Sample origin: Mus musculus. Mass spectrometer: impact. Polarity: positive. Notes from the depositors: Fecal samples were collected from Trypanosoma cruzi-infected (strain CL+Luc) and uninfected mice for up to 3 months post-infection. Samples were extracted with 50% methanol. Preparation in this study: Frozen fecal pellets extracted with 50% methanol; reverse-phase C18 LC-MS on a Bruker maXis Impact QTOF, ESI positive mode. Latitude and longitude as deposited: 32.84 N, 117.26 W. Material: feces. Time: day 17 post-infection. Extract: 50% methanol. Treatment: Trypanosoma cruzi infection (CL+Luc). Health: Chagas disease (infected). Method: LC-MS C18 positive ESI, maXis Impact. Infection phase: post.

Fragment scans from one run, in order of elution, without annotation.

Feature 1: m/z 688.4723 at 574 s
#1 [87.0483, 304]
#2 [115.0788, 232]
#3 [117.0950, 363]
#4 [175.1376, 352]
#5 [233.1782, 197]
#6 [359.0336, 210]
#7 [447.2936, 266]
#8 [505.3371, 216]
#9 [683.4245, 208]
#10 [684.9679, 999]
#11 [685.2122, 964]
#12 [685.4632, 911]
#13 [685.7135, 591]
#14 [685.9637, 413]

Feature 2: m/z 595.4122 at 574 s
#1 [99.0827, 609]
#2 [108.0904, 713]
#3 [115.0801, 546]
#4 [117.0958, 889]
#5 [175.1374, 644]
#6 [389.2536, 815]
#7 [391.2298, 462]
#8 [447.2973, 999]
#9 [449.2811, 613]
#10 [463.2918, 415]
#11 [505.3391, 781]
#12 [507.3196, 384]
#13 [563.3796, 641]
#14 [565.3550, 382]

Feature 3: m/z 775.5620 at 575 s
#1 [99.0851, 334]
#2 [115.0794, 333]
#3 [117.0949, 799]
#4 [175.1366, 670]
#5 [186.1275, 363]
#6 [233.1775, 413]
#7 [331.2105, 352]
#8 [389.2535, 768]
#9 [447.2940, 999]
#10 [505.3360, 867]
#11 [563.3776, 790]
#12 [621.4188, 723]
#13 [679.4601, 609]
#14 [737.5054, 494]

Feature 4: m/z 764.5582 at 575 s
#1 [87.0488, 452]
#2 [99.0839, 290]
#3 [108.0900, 636]
#4 [115.0803, 511]
#5 [117.0949, 999]
#6 [137.1109, 287]
#7 [157.1265, 591]
#8 [175.1370, 927]
#9 [233.1781, 506]
#10 [505.3360, 249]
#11 [679.4640, 210]
#12 [761.1607, 248]
#13 [761.5004, 292]
#14 [761.8322, 308]

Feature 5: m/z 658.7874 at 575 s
#1 [87.0490, 655]
#2 [99.0845, 417]
#3 [115.0800, 643]
#4 [117.0961, 999]
#5 [133.0890, 394]
#6 [157.1254, 517]
#7 [175.1374, 689]
#8 [233.1783, 381]
#9 [407.2238, 329]
#10 [447.2915, 557]
#11 [465.2724, 297]
#12 [505.3323, 296]
#13 [563.3873, 277]
#14 [639.3908, 311]

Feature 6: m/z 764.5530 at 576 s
#1 [87.0484, 462]
#2 [99.0856, 421]
#3 [108.0900, 603]
#4 [115.0795, 481]
#5 [117.0950, 999]
#6 [137.1096, 350]
#7 [157.1264, 399]
#8 [175.1366, 911]
#9 [233.1787, 423]
#10 [447.2934, 309]
#11 [737.5032, 267]
#12 [760.8297, 243]
#13 [761.1651, 564]
#14 [761.4980, 636]

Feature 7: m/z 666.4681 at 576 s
#1 [87.0497, 321]
#2 [117.0956, 498]
#3 [133.0892, 318]
#4 [157.1250, 317]
#5 [175.1371, 597]
#6 [233.1760, 333]
#7 [389.2495, 418]
#8 [447.2910, 468]
#9 [505.3275, 383]
#10 [621.4144, 380]
#11 [663.4344, 999]
#12 [663.7687, 742]
#13 [664.0999, 844]
#14 [664.4375, 498]

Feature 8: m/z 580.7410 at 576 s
#1 [87.0491, 999]
#2 [99.0848, 603]
#3 [108.0908, 669]
#4 [117.0946, 763]
#5 [137.1110, 363]
#6 [157.1252, 511]
#7 [175.1343, 582]
#8 [233.1794, 417]
#9 [389.2563, 707]
#10 [390.2583, 443]
#11 [405.2473, 815]
#12 [447.2909, 893]
#13 [505.3380, 441]
#14 [563.3771, 407]

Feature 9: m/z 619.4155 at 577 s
#1 [99.0855, 30]
#2 [108.0906, 25]
#3 [117.0941, 61]
#4 [133.0878, 22]
#5 [175.1362, 42]
#6 [389.2534, 36]
#7 [447.2996, 29]
#8 [477.9868, 34]
#9 [505.3452, 33]
#10 [540.0079, 59]
#11 [558.0200, 28]
#12 [562.3641, 21]
#13 [617.4622, 21]
#14 [619.4080, 999]

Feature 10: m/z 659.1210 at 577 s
#1 [87.0491, 263]
#2 [99.0850, 284]
#3 [108.0907, 448]
#4 [115.0788, 345]
#5 [117.0949, 999]
#6 [133.0907, 266]
#7 [157.1260, 271]
#8 [175.1353, 474]
#9 [233.1782, 348]
#10 [349.1860, 303]
#11 [389.2513, 331]
#12 [447.2954, 459]
#13 [505.3362, 410]
#14 [621.4238, 252]

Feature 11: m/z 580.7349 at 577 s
#1 [87.0507, 491]
#2 [108.0899, 505]
#3 [115.0803, 596]
#4 [117.0962, 829]
#5 [157.1255, 831]
#6 [175.1378, 999]
#7 [233.1807, 533]
#8 [347.2025, 414]
#9 [389.2521, 744]
#10 [405.2460, 372]
#11 [447.2910, 823]
#12 [463.2849, 377]
#13 [545.3832, 409]
#14 [563.3770, 494]

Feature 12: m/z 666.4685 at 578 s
#1 [117.0955, 806]
#2 [157.1265, 457]
#3 [175.1373, 740]
#4 [349.1875, 525]
#5 [389.2494, 737]
#6 [447.2895, 881]
#7 [476.2939, 458]
#8 [505.3278, 789]
#9 [563.3690, 524]
#10 [621.4186, 476]
#11 [663.4441, 999]
#12 [663.7640, 605]
#13 [664.0983, 471]
#14 [664.4410, 495]

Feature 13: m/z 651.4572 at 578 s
#1 [117.0954, 507]
#2 [175.1367, 484]
#3 [389.2531, 521]
#4 [425.2633, 342]
#5 [447.2917, 368]
#6 [505.3344, 396]
#7 [648.4395, 743]
#8 [648.6891, 999]
#9 [648.7595, 529]
#10 [648.9403, 776]
#11 [649.0923, 864]
#12 [649.1884, 481]
#13 [649.4290, 752]
#14 [649.9218, 492]

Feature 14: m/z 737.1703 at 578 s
#1 [87.0489, 421]
#2 [108.0916, 359]
#3 [115.0794, 533]
#4 [117.0948, 999]
#5 [133.0914, 528]
#6 [166.0986, 357]
#7 [175.1351, 556]
#8 [233.1753, 416]
#9 [447.2898, 351]
#10 [682.7817, 837]
#11 [683.1110, 654]
#12 [683.4465, 422]
#13 [695.9662, 356]
#14 [735.4918, 617]

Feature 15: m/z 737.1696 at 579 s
#1 [87.0486, 423]
#2 [89.0650, 427]
#3 [99.0841, 366]
#4 [108.0904, 338]
#5 [117.0944, 999]
#6 [133.0893, 460]
#7 [157.1278, 627]
#8 [175.1363, 762]
#9 [233.1799, 321]
#10 [682.7807, 665]
#11 [683.1172, 641]
#12 [683.4479, 379]
#13 [696.2170, 356]
#14 [735.5024, 338]

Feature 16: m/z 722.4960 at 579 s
#1 [87.0492, 513]
#2 [89.0649, 506]
#3 [99.0848, 681]
#4 [115.0808, 638]
#5 [117.0953, 999]
#6 [133.0905, 801]
#7 [175.1365, 819]
#8 [177.1156, 511]
#9 [447.2927, 546]
#10 [668.1037, 586]
#11 [668.4412, 849]
#12 [684.9602, 378]
#13 [719.4661, 558]
#14 [720.4453, 435]

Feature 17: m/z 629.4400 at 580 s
#1 [87.0489, 352]
#2 [115.0797, 255]
#3 [117.0964, 454]
#4 [133.0898, 225]
#5 [157.1256, 308]
#6 [175.1365, 359]
#7 [233.1785, 219]
#8 [389.2549, 224]
#9 [447.2947, 253]
#10 [626.4217, 388]
#11 [626.6760, 656]
#12 [626.9238, 485]
#13 [627.1776, 293]
#14 [627.9115, 999]

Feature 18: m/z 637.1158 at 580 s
#1 [117.0963, 658]
#2 [133.0895, 394]
#3 [175.1386, 525]
#4 [313.2024, 323]
#5 [374.2304, 324]
#6 [389.2524, 630]
#7 [403.2550, 322]
#8 [447.2971, 523]
#9 [461.2932, 447]
#10 [505.3347, 353]
#11 [634.0854, 742]
#12 [634.4166, 999]
#13 [634.7531, 860]
#14 [635.0876, 481]

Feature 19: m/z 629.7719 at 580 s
#1 [87.0488, 377]
#2 [99.0843, 294]
#3 [108.0896, 301]
#4 [115.0798, 290]
#5 [117.0951, 425]
#6 [157.1259, 305]
#7 [175.1371, 382]
#8 [447.2945, 358]
#9 [626.4246, 409]
#10 [626.6757, 585]
#11 [626.9236, 365]
#12 [627.1752, 291]
#13 [627.9095, 677]
#14 [628.1592, 999]

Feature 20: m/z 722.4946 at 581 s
#1 [87.0475, 515]
#2 [99.0856, 548]
#3 [115.0798, 605]
#4 [117.0947, 999]
#5 [133.0909, 857]
#6 [157.1252, 798]
#7 [175.1373, 736]
#8 [177.1178, 521]
#9 [388.2469, 482]
#10 [417.2565, 529]
#11 [447.2874, 594]
#12 [668.1082, 666]
#13 [668.4401, 844]
#14 [695.4614, 523]

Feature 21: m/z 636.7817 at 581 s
#1 [117.0958, 999]
#2 [133.0898, 482]
#3 [157.1266, 545]
#4 [175.1363, 778]
#5 [374.2310, 488]
#6 [389.2555, 584]
#7 [432.2718, 519]
#8 [447.2952, 788]
#9 [461.2947, 695]
#10 [490.3168, 501]
#11 [505.3377, 650]
#12 [634.0770, 572]
#13 [634.4139, 714]
#14 [634.7573, 606]

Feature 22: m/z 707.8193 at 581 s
#1 [99.0854, 583]
#2 [115.0798, 402]
#3 [117.0958, 999]
#4 [133.0899, 522]
#5 [157.1263, 394]
#6 [175.1377, 855]
#7 [177.1158, 368]
#8 [233.1778, 508]
#9 [389.2519, 387]
#10 [405.2437, 369]
#11 [419.2620, 330]
#12 [447.2920, 388]
#13 [653.7667, 697]
#14 [654.1005, 371]

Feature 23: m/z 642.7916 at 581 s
#1 [87.0492, 152]
#2 [117.0948, 310]
#3 [175.1374, 286]
#4 [389.2548, 228]
#5 [403.2533, 151]
#6 [447.2955, 342]
#7 [505.3332, 324]
#8 [563.3755, 244]
#9 [621.4268, 175]
#10 [639.0905, 283]
#11 [639.4206, 999]
#12 [639.7562, 534]
#13 [640.0946, 206]
#14 [640.4341, 216]

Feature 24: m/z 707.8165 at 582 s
#1 [87.0505, 575]
#2 [89.0636, 473]
#3 [99.0851, 423]
#4 [115.0780, 539]
#5 [117.0951, 999]
#6 [133.0898, 540]
#7 [157.1252, 449]
#8 [175.1365, 942]
#9 [177.1163, 477]
#10 [233.1776, 587]
#11 [419.2630, 407]
#12 [653.4214, 711]
#13 [653.7659, 515]
#14 [705.4550, 408]

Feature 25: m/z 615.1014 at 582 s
#1 [87.0497, 489]
#2 [108.0897, 458]
#3 [115.0790, 405]
#4 [117.0943, 999]
#5 [157.1268, 618]
#6 [175.1355, 530]
#7 [233.1780, 379]
#8 [389.2506, 589]
#9 [391.2311, 374]
#10 [447.2945, 520]
#11 [449.2811, 447]
#12 [505.3329, 485]
#13 [507.3151, 332]
#14 [563.3749, 423]

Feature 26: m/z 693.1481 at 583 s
#1 [89.0646, 427]
#2 [99.0845, 463]
#3 [115.0790, 547]
#4 [117.0948, 839]
#5 [133.0901, 549]
#6 [157.1245, 496]
#7 [175.1357, 860]
#8 [177.1151, 517]
#9 [233.1769, 443]
#10 [391.2332, 408]
#11 [690.4617, 999]
#12 [690.9736, 682]
#13 [691.4301, 441]
#14 [691.4753, 578]

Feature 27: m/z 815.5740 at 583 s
#1 [117.0948, 284]
#2 [157.1250, 142]
#3 [175.1362, 217]
#4 [389.2518, 149]
#5 [447.2955, 148]
#6 [505.3342, 152]
#7 [563.3781, 145]
#8 [737.5010, 162]
#9 [764.1908, 208]
#10 [764.5296, 318]
#11 [812.8904, 664]
#12 [813.2264, 999]
#13 [813.5582, 710]
#14 [813.8939, 285]

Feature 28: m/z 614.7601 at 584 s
#1 [87.0491, 673]
#2 [108.0902, 654]
#3 [115.0798, 603]
#4 [117.0950, 999]
#5 [137.1111, 507]
#6 [157.1251, 625]
#7 [175.1367, 762]
#8 [233.1768, 480]
#9 [389.2533, 608]
#10 [391.2327, 441]
#11 [447.2945, 912]
#12 [449.2724, 581]
#13 [505.3336, 536]
#14 [563.3766, 599]

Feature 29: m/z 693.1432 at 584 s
#1 [99.0860, 504]
#2 [115.0786, 675]
#3 [117.0949, 999]
#4 [133.0888, 664]
#5 [157.1257, 516]
#6 [175.1350, 676]
#7 [177.1151, 383]
#8 [233.1766, 421]
#9 [432.2710, 464]
#10 [447.2921, 466]
#11 [639.0914, 409]
#12 [690.4716, 494]
#13 [690.9747, 448]
#14 [691.4722, 668]

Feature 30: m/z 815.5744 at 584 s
#1 [117.0950, 294]
#2 [175.1362, 240]
#3 [389.2521, 216]
#4 [447.2928, 310]
#5 [505.3359, 273]
#6 [563.3771, 354]
#7 [621.4178, 220]
#8 [679.4571, 210]
#9 [764.1929, 343]
#10 [764.5312, 317]
#11 [812.8907, 789]
#12 [813.2261, 999]
#13 [813.5610, 822]
#14 [813.8962, 481]
